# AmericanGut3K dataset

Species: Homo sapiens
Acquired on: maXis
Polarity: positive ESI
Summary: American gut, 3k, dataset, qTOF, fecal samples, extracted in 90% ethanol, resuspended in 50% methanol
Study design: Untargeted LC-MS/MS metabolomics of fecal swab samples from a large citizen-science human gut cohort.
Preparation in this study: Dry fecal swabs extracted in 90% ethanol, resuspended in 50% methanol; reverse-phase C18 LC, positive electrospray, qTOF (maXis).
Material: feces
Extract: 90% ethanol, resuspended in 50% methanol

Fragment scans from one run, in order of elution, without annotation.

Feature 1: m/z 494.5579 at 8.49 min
m/e | Rel. Int.
:-: | :-:
81.0369 | 29.6
87.0421 | 20.4
98.9854 | 100.0
103.0382 | 24.3
155.0029 | 23.7
222.1375 | 19.7
267.1600 | 19.7
396.4183 | 19.1
435.3520 | 23.7
492.5588 | 29.6

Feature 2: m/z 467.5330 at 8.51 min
m/e | Rel. Int.
:-: | :-:
89.0645 | 12.4
132.0792 | 13.6
183.1761 | 11.9
184.1258 | 16.5
195.1205 | 13.2
214.1682 | 10.3
225.0590 | 8.6
239.1442 | 8.6
451.1186 | 8.6
467.5335 | 100.0

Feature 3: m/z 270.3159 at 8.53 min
m/e | Rel. Int.
:-: | :-:
214.1145 | 9.6
233.1192 | 6.1
243.1559 | 4.7
270.3180 | 100.0

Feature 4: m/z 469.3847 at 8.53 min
m/e | Rel. Int.
:-: | :-:
155.1068 | 4.3
228.0329 | 3.7
284.8102 | 4.3
315.0578 | 4.9
450.3063 | 4.0
466.3551 | 4.3
466.5368 | 100.0
467.3387 | 8.7
467.5389 | 24.8
469.3878 | 54.9

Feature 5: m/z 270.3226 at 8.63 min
m/e | Rel. Int.
:-: | :-:
142.9447 | 69.2
150.1279 | 100.0
210.2222 | 88.4
225.1866 | 80.7

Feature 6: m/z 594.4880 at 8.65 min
m/e | Rel. Int.
:-: | :-:
115.1198 | 9.6
123.9715 | 10.4
279.2293 | 11.3
309.3224 | 18.8
310.3093 | 32.1
339.3240 | 100.0
340.3233 | 22.9
341.3291 | 14.0
577.4772 | 25.5
594.4874 | 10.8

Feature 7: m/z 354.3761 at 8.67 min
m/e | Rel. Int.
:-: | :-:
113.0966 | 5.6
121.1044 | 6.1
147.1161 | 6.6
148.0854 | 6.9
151.1541 | 9.6
272.9421 | 5.3
308.8020 | 8.6
311.1566 | 6.3
335.1424 | 10.9
354.3739 | 100.0

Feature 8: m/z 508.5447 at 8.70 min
m/e | Rel. Int.
:-: | :-:
116.9910 | 6.3
208.0480 | 5.0
256.2590 | 11.6
284.2928 | 6.8
311.1676 | 5.2
339.3301 | 9.0
369.3208 | 4.4
446.7195 | 5.7
506.3156 | 4.6
508.5490 | 100.0

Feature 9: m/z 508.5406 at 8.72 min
m/e | Rel. Int.
:-: | :-:
157.1292 | 5.7
197.2263 | 5.3
229.0444 | 6.0
240.2360 | 5.5
256.2625 | 12.3
284.2961 | 14.6
369.3485 | 5.1
433.3306 | 5.0
476.4066 | 5.8
508.5463 | 100.0

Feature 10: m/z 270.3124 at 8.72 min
m/e | Rel. Int.
:-: | :-:
85.1016 | 22.4
113.0619 | 9.6
156.0151 | 5.1
176.1575 | 5.8
210.2661 | 10.9
227.0531 | 8.7
236.2300 | 8.7
270.3150 | 100.0

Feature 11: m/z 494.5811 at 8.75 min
m/e | Rel. Int.
:-: | :-:
98.9873 | 40.3
123.1182 | 44.8
197.0606 | 41.8
270.3071 | 49.2
315.1841 | 44.8
405.2624 | 58.2
435.3600 | 77.6
453.3327 | 100.0
465.2288 | 50.7
492.5469 | 49.2

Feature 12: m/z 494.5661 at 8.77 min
m/e | Rel. Int.
:-: | :-:
87.0457 | 8.7
98.9842 | 31.7
116.9964 | 8.9
133.0854 | 7.3
187.0397 | 5.2
195.1086 | 7.3
305.0876 | 4.1
436.3639 | 6.6
453.3345 | 8.4
494.5611 | 100.0

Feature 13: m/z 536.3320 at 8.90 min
m/e | Rel. Int.
:-: | :-:
87.0457 | 14.8
98.9810 | 17.3
100.0769 | 27.4
157.0433 | 14.1
198.9130 | 61.6
282.2808 | 100.0
285.0042 | 17.0
299.3088 | 12.6
300.3096 | 19.2
365.1708 | 28.6

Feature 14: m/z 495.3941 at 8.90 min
m/e | Rel. Int.
:-: | :-:
98.9852 | 100.0
99.0810 | 6.3
116.9925 | 17.9
267.1713 | 24.9
285.1820 | 10.5
435.3608 | 40.4
436.3682 | 8.3
457.3472 | 14.1
492.5659 | 6.3
493.5453 | 14.3

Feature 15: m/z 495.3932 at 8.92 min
m/e | Rel. Int.
:-: | :-:
87.0459 | 7.1
98.9846 | 100.0
116.9973 | 8.9
267.1689 | 23.8
268.1722 | 6.0
435.3588 | 37.3
436.3603 | 5.8
457.3518 | 10.4
492.5505 | 5.0
493.5471 | 5.2

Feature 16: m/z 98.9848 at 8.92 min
m/e | Rel. Int.
:-: | :-:
80.9759 | 10.7
86.0225 | 3.9
98.9854 | 100.0

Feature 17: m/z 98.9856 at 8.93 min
m/e | Rel. Int.
:-: | :-:
80.9721 | 7.2
82.0657 | 5.0
98.9843 | 100.0

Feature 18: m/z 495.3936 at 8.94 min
m/e | Rel. Int.
:-: | :-:
84.0820 | 4.6
87.0457 | 12.8
98.9841 | 100.0
99.1162 | 5.1
116.9975 | 5.3
187.0355 | 8.0
267.1691 | 23.0
435.3590 | 32.7
436.3664 | 8.6
457.3382 | 19.3

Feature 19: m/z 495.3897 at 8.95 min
m/e | Rel. Int.
:-: | :-:
98.9841 | 100.0
116.9951 | 13.0
242.2941 | 9.0
267.1717 | 28.9
435.3575 | 53.3
436.3575 | 11.6
453.3371 | 8.8
457.3346 | 17.3
492.5550 | 13.3
493.5240 | 13.3

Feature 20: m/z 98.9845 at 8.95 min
m/e | Rel. Int.
:-: | :-:
80.9743 | 3.5
98.9850 | 100.0

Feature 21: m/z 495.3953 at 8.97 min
m/e | Rel. Int.
:-: | :-:
98.9846 | 100.0
116.9937 | 27.0
175.1601 | 5.8
183.0805 | 5.8
267.1407 | 10.6
267.1730 | 28.4
435.3568 | 25.0
436.3598 | 7.1
453.3520 | 9.1
457.3414 | 30.9

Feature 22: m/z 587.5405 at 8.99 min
m/e | Rel. Int.
:-: | :-:
186.1308 | 100.0
247.1283 | 64.1
313.1919 | 76.9
321.2004 | 82.1
322.2786 | 100.0
382.7364 | 84.6
530.1682 | 74.4
570.4114 | 89.8
584.7520 | 82.1
585.3932 | 76.9

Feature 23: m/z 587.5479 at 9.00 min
m/e | Rel. Int.
:-: | :-:
81.0310 | 7.0
87.0435 | 11.2
146.1149 | 7.8
175.1341 | 7.6
231.1773 | 7.2
244.1755 | 7.8
466.2925 | 7.6
485.6685 | 8.5
585.3568 | 8.3
587.5524 | 100.0

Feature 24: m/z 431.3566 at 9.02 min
m/e | Rel. Int.
:-: | :-:
98.9846 | 100.0
163.1607 | 3.8
165.0928 | 6.1
167.0692 | 15.1
205.1241 | 5.5
207.1043 | 3.1
221.1180 | 6.9
429.2841 | 11.8
429.3685 | 4.9
431.3522 | 22.4

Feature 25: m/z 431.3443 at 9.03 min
m/e | Rel. Int.
:-: | :-:
98.9847 | 100.0
116.9943 | 9.5
165.0912 | 10.7
166.0954 | 3.6
167.0688 | 11.4
193.0857 | 3.6
205.1226 | 3.3
429.2886 | 6.8
429.3708 | 3.2
431.3489 | 13.6

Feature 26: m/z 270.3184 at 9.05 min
m/e | Rel. Int.
:-: | :-:
208.0171 | 5.0
208.1657 | 6.0
270.3153 | 100.0

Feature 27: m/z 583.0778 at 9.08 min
m/e | Rel. Int.
:-: | :-:
117.0914 | 89.5
175.1370 | 100.0
177.1140 | 35.2
200.1254 | 36.2
215.1440 | 35.2
244.1624 | 94.3
283.2752 | 45.7
340.2299 | 40.0
389.2706 | 35.2
580.2645 | 56.2

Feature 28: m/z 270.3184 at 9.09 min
m/e | Rel. Int.
:-: | :-:
85.1011 | 8.3
98.1034 | 4.4
211.1682 | 3.9
270.3180 | 100.0

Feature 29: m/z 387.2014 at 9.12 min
m/e | Rel. Int.
:-: | :-:
157.1006 | 8.2
272.1698 | 6.7
339.3525 | 21.3
341.2012 | 11.3
343.2040 | 8.2
359.0716 | 8.2
369.1645 | 5.9
385.2478 | 22.3
385.3381 | 6.2
387.2003 | 100.0

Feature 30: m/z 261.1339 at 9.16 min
m/e | Rel. Int.
:-: | :-:
140.0723 | 43.2
164.0887 | 68.6
175.0603 | 100.0
198.0452 | 39.2
231.9131 | 54.9
242.1829 | 37.3

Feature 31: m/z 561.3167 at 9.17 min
m/e | Rel. Int.
:-: | :-:
124.0872 | 8.4
281.2967 | 15.3
282.2798 | 95.7
283.2812 | 6.3
299.3088 | 13.4
309.3277 | 8.6
310.3103 | 100.0
327.3363 | 13.8
559.3826 | 13.1
561.3201 | 16.3

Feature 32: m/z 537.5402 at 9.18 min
m/e | Rel. Int.
:-: | :-:
87.0429 | 13.6
98.9853 | 15.3
101.0720 | 19.3
198.9090 | 14.5
281.0573 | 19.6
281.2933 | 38.4
282.2780 | 100.0
299.3042 | 24.4
520.5211 | 12.2
534.5486 | 13.9

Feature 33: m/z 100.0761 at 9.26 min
m/e | Rel. Int.
:-: | :-:
80.9777 | 3.9
100.0768 | 100.0

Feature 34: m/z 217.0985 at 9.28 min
m/e | Rel. Int.
:-: | :-:
128.0623 | 73.3
156.1373 | 80.0
163.1496 | 96.7
200.0573 | 100.0

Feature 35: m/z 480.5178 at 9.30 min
m/e | Rel. Int.
:-: | :-:
87.0438 | 23.3
98.9848 | 54.7
215.9867 | 12.1
256.2700 | 14.2
283.1696 | 18.4
403.3225 | 9.1
422.3670 | 10.9
466.3618 | 10.6
477.2728 | 10.6
480.5131 | 100.0

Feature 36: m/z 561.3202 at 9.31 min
m/e | Rel. Int.
:-: | :-:
124.0878 | 19.6
133.0873 | 9.6
282.2769 | 56.7
299.3095 | 17.7
310.3085 | 100.0
327.3327 | 16.5
515.3260 | 10.5
559.3834 | 42.1
559.5176 | 15.1
561.3233 | 84.5

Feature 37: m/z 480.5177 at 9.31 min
m/e | Rel. Int.
:-: | :-:
87.0449 | 10.9
98.9858 | 39.1
116.9935 | 12.9
268.1742 | 9.2
283.1757 | 14.0
311.1307 | 10.1
436.3625 | 9.8
465.3784 | 9.5
478.3000 | 11.7
480.5141 | 100.0

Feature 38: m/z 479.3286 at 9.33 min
m/e | Rel. Int.
:-: | :-:
98.9849 | 100.0
116.9938 | 11.0
172.0131 | 4.0
267.1701 | 4.8
284.3024 | 4.8
319.0157 | 6.0
435.3494 | 6.6
436.3626 | 11.6
477.3792 | 3.8
479.3269 | 39.1

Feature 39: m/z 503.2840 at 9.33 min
m/e | Rel. Int.
:-: | :-:
117.0876 | 8.3
119.0893 | 8.5
146.0916 | 8.5
162.9035 | 8.5
413.2311 | 11.4
420.9855 | 9.7
501.3348 | 35.0
501.3774 | 11.4
501.4941 | 9.7
503.2830 | 100.0

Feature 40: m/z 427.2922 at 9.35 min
m/e | Rel. Int.
:-: | :-:
115.9626 | 9.4
163.0714 | 11.5
165.0862 | 10.1
177.1151 | 12.2
191.0794 | 9.7
222.8618 | 6.9
239.1476 | 7.6
269.3034 | 9.4
402.7578 | 8.3
427.2967 | 100.0

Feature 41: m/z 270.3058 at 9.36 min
m/e | Rel. Int.
:-: | :-:
85.1024 | 100.0
156.1737 | 22.5
251.1213 | 40.0
254.2448 | 26.3
268.2123 | 22.5

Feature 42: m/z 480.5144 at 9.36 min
m/e | Rel. Int.
:-: | :-:
89.0591 | 8.8
98.9858 | 36.3
124.9368 | 11.0
268.1862 | 8.8
311.1283 | 17.4
339.2501 | 9.8
339.2797 | 9.4
352.8157 | 9.1
353.8420 | 9.4
480.5174 | 100.0

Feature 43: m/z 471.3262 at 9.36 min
m/e | Rel. Int.
:-: | :-:
80.9496 | 7.7
133.0910 | 5.2
217.1594 | 7.2
251.1729 | 6.7
461.2880 | 12.2
468.2978 | 5.7
468.4116 | 13.7
468.5205 | 6.0
469.2412 | 5.5
471.3307 | 100.0

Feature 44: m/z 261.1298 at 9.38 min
m/e | Rel. Int.
:-: | :-:
89.0601 | 9.5
177.0754 | 6.9
201.8757 | 7.2
241.2680 | 7.5
261.1313 | 100.0

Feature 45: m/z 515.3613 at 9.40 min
m/e | Rel. Int.
:-: | :-:
84.0444 | 13.5
98.9824 | 31.7
133.0813 | 6.1
147.0559 | 5.9
181.9501 | 6.7
390.7531 | 8.9
470.2637 | 6.5
513.3502 | 8.5
513.5096 | 12.0
515.3552 | 100.0

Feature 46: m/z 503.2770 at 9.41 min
m/e | Rel. Int.
:-: | :-:
172.9878 | 8.5
197.2071 | 7.5
270.3083 | 7.3
304.2224 | 9.7
345.1782 | 6.6
457.2764 | 10.2
458.2845 | 20.4
475.2908 | 6.1
501.3510 | 12.4
503.2800 | 100.0

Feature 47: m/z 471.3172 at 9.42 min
m/e | Rel. Int.
:-: | :-:
82.0041 | 70.4
189.1612 | 52.3
251.0465 | 97.7
278.0861 | 63.6
386.8197 | 56.8
390.9598 | 63.6
427.2715 | 100.0
467.4315 | 63.6
468.2841 | 70.4
468.5420 | 93.2

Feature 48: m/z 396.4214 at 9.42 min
m/e | Rel. Int.
:-: | :-:
159.1189 | 9.3
170.1056 | 10.4
174.1800 | 14.5
200.1935 | 8.0
219.1416 | 5.9
239.1502 | 9.3
284.2958 | 6.9
335.2182 | 11.1
387.1328 | 8.3
396.4160 | 100.0

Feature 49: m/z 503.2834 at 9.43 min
m/e | Rel. Int.
:-: | :-:
117.0942 | 9.0
125.0573 | 9.0
163.0799 | 9.3
168.0813 | 10.4
296.1064 | 7.5
443.3292 | 8.4
500.3881 | 8.1
501.3407 | 36.4
501.3805 | 10.7
503.2852 | 100.0

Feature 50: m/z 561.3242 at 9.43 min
m/e | Rel. Int.
:-: | :-:
124.0858 | 10.4
282.2780 | 40.9
309.3262 | 8.3
310.3112 | 46.8
457.2866 | 8.7
515.3052 | 13.8
558.4291 | 7.4
559.3797 | 100.0
559.5091 | 9.3
561.3175 | 65.7

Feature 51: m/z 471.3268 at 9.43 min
m/e | Rel. Int.
:-: | :-:
79.0529 | 8.4
138.0050 | 8.2
175.1498 | 6.5
361.1871 | 6.5
423.3374 | 9.0
427.2683 | 6.8
468.5393 | 11.4
469.2394 | 9.5
469.3215 | 10.9
471.3265 | 100.0

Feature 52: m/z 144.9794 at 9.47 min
m/e | Rel. Int.
:-: | :-:
121.9661 | 100.0
122.9771 | 5.9
131.9634 | 15.0
144.9808 | 18.4

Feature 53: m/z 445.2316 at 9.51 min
m/e | Rel. Int.
:-: | :-:
141.0226 | 39.5
163.9470 | 31.6
223.2045 | 31.6
288.6975 | 36.8
311.2729 | 35.5
399.2415 | 60.5
400.2578 | 35.5
403.2567 | 39.5
443.2947 | 90.8
443.3307 | 100.0

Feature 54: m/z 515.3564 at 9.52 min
m/e | Rel. Int.
:-: | :-:
84.0441 | 21.1
98.9835 | 19.9
181.9465 | 10.2
281.8361 | 10.2
415.8051 | 9.1
431.3552 | 9.6
451.9049 | 8.2
512.5060 | 17.0
513.3489 | 12.3
515.3527 | 100.0

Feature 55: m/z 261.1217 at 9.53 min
m/e | Rel. Int.
:-: | :-:
128.0591 | 79.3
138.1039 | 100.0
201.1176 | 79.3

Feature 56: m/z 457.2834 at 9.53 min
m/e | Rel. Int.
:-: | :-:
134.0349 | 73.8
171.0125 | 69.1
207.1399 | 76.2
247.1953 | 59.5
353.2435 | 69.1
365.1914 | 52.4
369.0272 | 90.5
411.2473 | 69.1
454.3357 | 100.0
455.3466 | 95.3

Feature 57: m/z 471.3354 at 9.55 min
m/e | Rel. Int.
:-: | :-:
95.0863 | 59.6
98.9878 | 95.7
141.1681 | 100.0
203.0331 | 53.2
268.2985 | 48.9
270.1208 | 61.7
299.2644 | 53.2
392.2242 | 53.2
450.4781 | 72.4
451.3631 | 72.4

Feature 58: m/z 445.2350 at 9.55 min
m/e | Rel. Int.
:-: | :-:
97.1026 | 40.5
137.0617 | 36.5
181.0788 | 36.5
220.0944 | 40.5
220.9728 | 32.4
273.1789 | 39.2
399.2363 | 95.9
441.7352 | 43.3
443.3033 | 100.0
443.3568 | 77.0

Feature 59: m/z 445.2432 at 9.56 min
m/e | Rel. Int.
:-: | :-:
85.1049 | 5.8
150.0453 | 6.5
151.1108 | 5.3
163.1105 | 5.5
285.1318 | 5.6
385.8286 | 5.1
399.2376 | 20.3
443.3092 | 18.2
443.3349 | 27.9
445.2422 | 100.0

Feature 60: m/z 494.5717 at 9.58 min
m/e | Rel. Int.
:-: | :-:
98.9846 | 35.3
99.1235 | 6.5
203.1210 | 6.2
231.0785 | 6.4
369.2099 | 5.3
435.3578 | 9.3
453.3263 | 11.2
455.4597 | 7.1
457.3445 | 6.5
494.5661 | 100.0
